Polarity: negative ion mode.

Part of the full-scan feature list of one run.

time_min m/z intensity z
0.32 403.702 1.5e1 -
0.32 405.706 1.4e1 -
0.34 448.666 2.5e1 -
0.34 163.884 2.0e1 -
0.34 142.894 1.7e1 -
0.36 394.819 2.6e1 -
0.36 454.664 2.2e1 -
0.36 392.810 2.2e1 -
0.36 184.886 1.4e1 -
0.36 192.883 1.3e1 -
0.37 296.783 2.5e1 -
0.37 187.883 1.8e1 -
0.39 435.669 1.4e1 -
0.39 456.672 1.3e1 -
0.39 485.679 1.3e1 -
0.39 246.853 1.1e1 -
0.39 564.578 9.1e0 -
0.41 365.711 3.3e1 -
0.41 429.794 2.1e1 -
0.41 531.613 1.7e1 -
0.44 748.468 1.9e1 -
0.44 344.843 1.7e1 -
0.44 747.493 1.2e1 -
0.46 522.608 1.3e1 -
0.48 448.677 2.9e1 -
0.48 218.823 2.1e1 -
0.48 102.932 1.7e1 -
0.48 830.461 1.5e1 -
0.48 308.871 1.4e1 -
0.49 449.665 2.5e1 -
0.49 591.540 1.5e1 -
0.51 219.821 1.9e1 -
0.51 166.886 1.7e1 -
0.51 148.895 1.5e1 -
0.53 439.672 2.0e1 -
0.53 237.867 9.1e0 -
0.54 309.777 2.9e1 -
0.56 360.713 3.2e1 -
0.56 146.895 3.0e1 -
0.56 312.766 2.3e1 -
0.56 452.761 1.2e1 -
0.56 627.642 1.1e1 -
0.58 242.855 2.3e1 -
0.58 441.672 2.2e1 -
0.58 564.684 1.6e1 -
0.58 749.474 1.6e1 -
0.58 391.812 1.4e1 -
0.60 408.701 1.7e1 -
0.61 366.721 3.2e1 -
0.61 188.878 1.9e1 -
0.63 446.673 2.8e1 -
0.63 512.593 2.0e1 -
0.63 142.891 1.7e1 -
0.65 144.890 3.5e1 -
0.65 145.895 2.3e1 -
0.97 286.903 3.3e1 -
1.05 247.932 2.2e1 -
1.05 163.886 2.1e1 -
1.07 740.771 2.8e1 -
1.07 485.780 2.5e1 -
1.09 320.945 3.2e1 -
1.09 342.856 2.5e1 -
1.09 330.819 2.4e1 -
1.09 145.895 2.3e1 -
1.11 143.893 3.0e1 -
1.11 394.781 3.0e1 -
1.11 331.817 2.8e1 -
1.11 454.818 2.8e1 -
1.12 144.892 3.4e1 -
1.14 341.105 3.2e1 -
1.14 244.850 3.1e1 -
1.16 530.946 2.9e1 -
1.16 246.855 2.6e1 -
1.16 410.779 2.4e1 -
1.17 166.887 1.9e1 -
1.19 561.913 2.9e1 -
1.21 190.884 2.1e1 -
1.22 247.930 3.1e1 -
1.22 143.894 2.5e1 -
1.26 300.774 3.0e1 -
1.26 188.880 1.8e1 -
1.28 238.861 1.9e1 -
1.28 148.893 1.8e1 -
1.29 140.898 2.2e1 -
1.31 493.937 3.0e1 -
1.34 429.802 1.8e1 -
1.36 299.779 2.9e1 -
1.36 472.799 2.3e1 -
1.36 163.882 2.0e1 -
1.38 240.859 3.4e1 -
1.39 144.889 3.3e1 -
1.39 191.013 2.5e1 -
1.39 166.889 1.9e1 -
1.41 146.894 3.5e1 -
1.43 354.984 3.5e1 -
1.45 458.785 3.1e1 -
1.45 142.892 1.4e1 -
1.46 394.817 2.2e1 -
1.50 577.914 2.6e1 -
1.51 621.852 3.4e1 -
1.51 787.762 3.3e1 -
1.51 361.921 2.6e1 -
1.60 371.934 3.0e1 -
1.60 408.928 2.4e1 -
1.60 399.777 2.1e1 -
1.62 156.953 3.4e1 -
1.62 558.794 3.0e1 -
1.62 390.819 3.0e1 -
1.62 520.854 2.3e1 -
1.62 326.916 2.1e1 -
1.62 849.627 1.6e1 -
1.63 301.778 3.5e1 -
1.63 399.931 3.5e1 -
1.63 166.905 3.4e1 -
1.63 241.872 3.0e1 -
1.63 436.804 2.8e1 -
1.63 169.908 2.6e1 -
1.63 168.907 2.5e1 -
1.65 110.970 3.4e1 -
1.65 317.813 3.1e1 -
1.67 575.849 3.6e1 -
1.67 144.891 2.8e1 -
1.68 477.706 2.9e1 -
1.75 137.003 2.5e1 -
1.75 708.624 1.8e1 -
1.79 114.999 1.8e1 -
1.80 422.079 2.6e1 -
1.82 238.856 2.1e1 -
1.82 465.728 1.3e1 -
1.84 764.199 1.6e1 -
1.84 548.660 1.2e1 -
1.85 737.001 2.8e1 -
1.87 172.938 2.9e1 -
1.87 392.811 2.0e1 -
1.89 190.881 2.9e1 -
1.89 242.856 2.4e1 -
1.89 444.680 2.1e1 -
1.90 190.885 2.4e1 -
1.90 531.718 2.1e1 -
1.92 184.882 1.5e1 -
1.94 298.787 2.7e1 -
1.94 299.777 2.2e1 -
1.97 449.666 3.3e1 -
1.97 146.891 2.9e1 -
1.97 364.719 2.7e1 -
1.97 540.740 2.0e1 -
2.01 360.711 2.6e1 -
2.01 449.649 2.1e1 -
2.04 148.900 2.3e1 -
2.04 163.884 2.3e1 -
2.06 143.892 2.8e1 -
2.07 220.820 2.3e1 -
2.09 340.845 2.0e1 -
2.09 102.929 1.2e1 -
2.11 247.927 1.8e1 -
2.11 189.881 1.0e1 -
2.14 451.660 2.9e1 -
2.14 190.880 2.5e1 -
2.14 392.797 2.4e1 -
2.16 218.821 1.6e1 -
2.18 386.738 1.2e1 -
2.19 217.825 2.4e1 -
2.19 401.699 1.5e1 -
2.21 187.881 1.9e1 -
2.21 238.861 1.7e1 -
2.21 509.594 1.3e1 -
2.23 247.933 2.0e1 -
2.23 404.707 1.7e1 -
2.24 444.665 1.9e1 -
2.24 447.661 1.6e1 -
2.24 216.819 1.3e1 -
2.26 244.849 2.2e1 -
2.26 527.694 1.7e1 -
2.26 436.020 1.5e1 -
2.26 214.825 1.4e1 -
2.28 144.892 3.5e1 -
2.28 270.854 2.3e1 -
2.28 184.886 1.4e1 -
2.30 240.860 3.2e1 -
2.30 453.666 1.8e1 -
2.30 379.704 1.7e1 -
2.30 243.850 1.3e1 -
2.31 450.664 2.3e1 -
2.31 448.662 2.2e1 -
2.31 184.883 1.7e1 -
2.33 364.708 3.5e1 -
2.35 242.859 2.2e1 -
2.35 344.854 1.8e1 -
2.35 260.815 1.1e1 -
2.36 174.891 1.6e1 -
2.36 146.927 1.4e1 -
2.36 102.928 1.3e1 -
2.38 429.783 2.0e1 -
2.38 507.608 1.4e1 -
2.40 146.895 2.9e1 -
2.40 504.607 1.5e1 -
2.40 456.667 1.3e1 -
2.40 116.926 9.1e0 -
2.41 238.858 1.8e1 -
2.41 245.847 1.0e1 -
2.43 361.709 3.3e1 -
2.43 148.896 2.5e1 -
2.43 218.824 1.6e1 -
2.43 522.619 1.2e1 -
2.43 654.564 9.1e0 -
2.45 367.722 2.4e1 -
2.45 401.800 1.4e1 -
2.47 220.825 3.1e1 -
2.47 137.003 2.8e1 -
2.48 240.864 2.8e1 -
2.48 190.880 2.6e1 -
2.48 242.855 2.3e1 -
2.48 270.862 1.9e1 -
2.50 217.821 1.6e1 -
2.50 586.582 1.5e1 -
2.52 246.927 3.2e1 -
2.52 309.767 2.4e1 -
2.53 250.938 3.3e1 -
2.53 145.893 2.0e1 -
2.53 142.893 1.8e1 -
2.53 322.751 1.7e1 -
2.55 188.877 1.6e1 -
2.55 216.820 1.2e1 -
2.55 248.853 1.0e1 -
2.57 299.783 2.9e1 -
2.57 259.829 9.1e0 -
2.60 312.774 2.1e1 -
2.60 202.886 1.8e1 -
2.62 137.007 2.6e1 -
2.62 320.768 1.2e1 -
2.64 445.665 2.1e1 -
2.65 190.886 1.8e1 -
2.65 239.868 1.5e1 -
2.67 361.703 2.6e1 -
2.67 358.716 2.0e1 -
2.67 451.660 1.6e1 -
2.67 379.700 1.6e1 -
2.70 247.931 2.8e1 -
2.70 401.799 2.2e1 -
2.70 667.580 1.2e1 -
2.72 299.776 2.2e1 -
2.72 142.890 2.1e1 -
2.72 184.885 1.4e1 -
2.74 298.787 2.9e1 -
2.74 144.892 2.9e1 -
2.74 246.849 2.5e1 -
2.74 276.786 1.1e1 -
2.75 360.709 2.6e1 -
2.75 148.893 1.6e1 -
2.75 189.884 1.2e1 -
2.77 309.774 2.2e1 -
2.77 440.682 1.7e1 -
2.77 447.674 1.7e1 -
2.77 612.603 1.6e1 -
2.77 237.865 1.3e1 -
2.79 444.668 2.0e1 -
2.81 238.858 2.3e1 -
2.81 163.888 1.7e1 -
2.82 190.883 2.6e1 -
2.84 240.858 3.4e1 -
2.84 192.879 1.6e1 -
2.84 429.797 1.3e1 -
2.84 214.822 1.0e1 -
2.86 340.852 2.1e1 -
2.86 452.654 1.6e1 -
2.87 448.671 2.2e1 -
2.87 443.684 1.4e1 -
2.87 566.698 1.2e1 -
2.89 148.897 2.4e1 -
2.89 344.852 2.0e1 -
2.89 402.709 1.7e1 -
2.89 324.739 1.5e1 -
2.91 202.887 2.2e1 -
2.92 222.821 2.0e1 -
2.92 391.812 1.1e1 -
2.94 190.883 2.5e1 -
2.94 370.724 1.7e1 -
2.94 322.739 1.7e1 -
2.98 237.864 1.2e1 -
2.98 219.818 1.1e1 -
3.01 301.772 2.8e1 -
3.04 246.930 3.3e1 -
3.04 299.778 3.0e1 -
3.06 244.849 2.8e1 -
3.06 618.665 2.7e1 -
3.06 449.673 1.8e1 -
3.06 247.930 1.8e1 -
3.08 243.846 2.1e1 -
3.11 148.894 2.4e1 -
3.13 363.704 2.3e1 -
3.13 418.778 2.3e1 -
3.15 143.894 3.3e1 -
3.16 310.780 3.5e1 -
3.16 298.786 3.3e1 -
3.16 220.825 2.8e1 -
3.16 202.888 1.9e1 -
3.16 102.933 1.7e1 -
3.16 236.863 1.2e1 -
3.18 101.964 1.0e1 -
3.20 366.718 2.8e1 -
3.20 137.008 2.2e1 -
3.20 218.821 2.2e1 -
3.20 237.867 2.1e1 -
3.20 148.898 1.9e1 -
3.20 436.659 1.4e1 -
3.21 270.856 2.1e1 -
3.23 364.721 3.4e1 -
3.23 531.705 2.0e1 -
3.25 142.890 1.9e1 -
3.25 538.712 1.7e1 -
3.25 192.883 1.3e1 -
3.26 361.709 2.8e1 -
3.26 392.808 1.8e1 -
3.26 320.750 1.3e1 -
3.28 412.726 1.2e1 -
3.30 429.786 2.8e1 -
3.33 442.675 1.8e1 -
3.35 242.849 3.4e1 -
3.42 496.710 2.1e1 -
3.43 340.848 1.7e1 -
3.45 137.004 3.5e1 -
3.45 240.860 3.2e1 -
3.45 531.698 2.3e1 -
3.47 142.890 2.1e1 -
3.47 444.662 2.1e1 -
3.47 359.710 1.9e1 -
3.47 429.787 1.7e1 -
3.47 166.882 1.5e1 -
3.47 116.924 9.1e0 -
3.49 145.895 2.5e1 -
3.49 396.809 1.7e1 -
3.50 140.896 2.8e1 -
3.50 102.933 1.6e1 -
3.52 188.880 2.0e1 -
3.54 218.822 2.3e1 -
3.54 217.823 1.7e1 -
3.54 116.924 9.1e0 -
3.55 144.891 3.2e1 -
3.55 246.852 2.6e1 -
3.55 148.896 2.1e1 -
3.55 507.609 1.7e1 -
3.59 190.884 2.6e1 -
3.59 163.883 2.1e1 -
3.59 270.855 2.0e1 -
3.59 214.825 1.6e1 -
3.59 503.699 1.5e1 -
3.60 220.823 2.8e1 -
3.62 102.930 2.0e1 -
3.62 274.786 1.3e1 -
3.62 104.926 8.1e0 -
3.64 503.605 1.2e1 -
3.66 298.785 3.1e1 -
3.66 184.886 1.5e1 -
3.69 234.868 2.3e1 -
3.72 238.860 2.0e1 -
3.72 214.821 1.5e1 -
3.72 237.861 1.2e1 -
3.77 242.856 3.3e1 -
3.79 218.826 1.9e1 -
3.83 148.898 2.0e1 -
3.84 188.878 1.6e1 -
3.86 363.709 3.3e1 -
3.86 240.856 3.0e1 -
3.86 220.820 2.6e1 -
3.86 243.850 1.9e1 -
3.88 301.775 3.3e1 -
3.89 190.884 2.6e1 -
3.91 342.851 2.3e1 -
3.91 202.885 2.0e1 -
3.93 429.788 2.7e1 -
3.95 299.778 2.6e1 -
3.95 508.607 1.7e1 -
3.95 188.882 1.7e1 -
3.95 441.668 1.3e1 -
3.96 740.177 2.8e1 -
3.96 222.821 1.5e1 -
4.00 300.780 3.6e1 -
4.00 145.892 2.3e1 -
4.00 218.824 2.2e1 -
4.01 310.779 3.4e1 -
4.01 361.702 1.9e1 -
4.03 360.716 2.6e1 -
4.03 220.824 2.5e1 -
4.03 246.848 2.1e1 -
4.03 247.930 2.0e1 -
4.03 591.583 1.7e1 -
4.05 301.780 3.4e1 -
4.05 246.929 3.1e1 -
4.05 217.824 2.1e1 -
4.05 270.861 2.0e1 -
4.10 712.083 1.9e1 -
4.10 214.827 1.7e1 -
4.12 163.886 1.6e1 -
4.12 166.882 1.5e1 -
4.12 596.606 1.4e1 -
4.12 243.851 1.4e1 -
4.17 140.894 2.6e1 -
4.18 246.932 3.0e1 -
4.20 142.893 2.2e1 -
4.25 238.860 2.0e1 -
